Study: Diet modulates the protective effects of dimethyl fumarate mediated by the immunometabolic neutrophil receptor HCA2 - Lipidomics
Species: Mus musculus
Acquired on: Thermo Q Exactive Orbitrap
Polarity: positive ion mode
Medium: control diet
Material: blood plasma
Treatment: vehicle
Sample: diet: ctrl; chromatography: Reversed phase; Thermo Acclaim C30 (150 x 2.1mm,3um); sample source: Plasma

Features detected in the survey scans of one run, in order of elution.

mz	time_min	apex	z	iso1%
994.7238	15.01	2.0e6	1	63
842.6622	15.01	1.9e6	1	53
1600.3528	15.01	1.1e6	1	93
664.5860	15.01	8.4e5	-	-
906.6158	15.01	6.9e5	1	59
1228.9964	15.01	6.2e5	2	180
864.6441	15.01	4.1e5	1	70
1692.3272	15.01	4.0e5	-	-
888.6803	15.01	2.9e5	-	-
912.6443	15.01	2.8e5	-	-
870.6317	15.01	1.9e5	-	-
833.5849	15.01	1.8e5	-	-
643.5267	15.06	4.1e6	1	45
603.5338	15.06	1.7e6	-	-
1430.1867	15.06	1.7e6	1	104
819.6936	15.06	1.3e6	1	50
880.6014	15.06	1.3e6	1	59
1574.3307	15.06	8.9e5	1	105
787.5945	15.06	8.5e5	-	-
894.6278	15.06	8.3e5	1	63
1216.4917	15.06	7.2e5	-	-
616.5631	15.06	7.0e5	-	-
809.5869	15.06	6.3e5	-	-
823.1585	15.06	6.2e5	-	-
1599.2731	15.06	5.6e5	-	-
778.5736	15.06	5.2e5	-	-
769.6571	15.06	5.2e5	-	-
1690.3168	15.06	4.9e5	-	-
1281.8383	15.06	3.3e5	-	-
936.5942	15.06	3.1e5	-	-
1027.6279	15.06	3.0e5	-	-
1003.5840	15.06	2.7e5	-	-
771.6406	15.06	2.6e5	-	-
1095.6195	15.06	2.2e5	-	-
877.6378	15.11	6.4e6	1	51
641.5863	15.11	5.1e6	1	40
804.5867	15.11	3.8e6	1	48
1596.3094	15.11	3.4e6	1	98
756.5902	15.11	2.8e6	1	48
945.6252	15.11	1.6e6	1	53
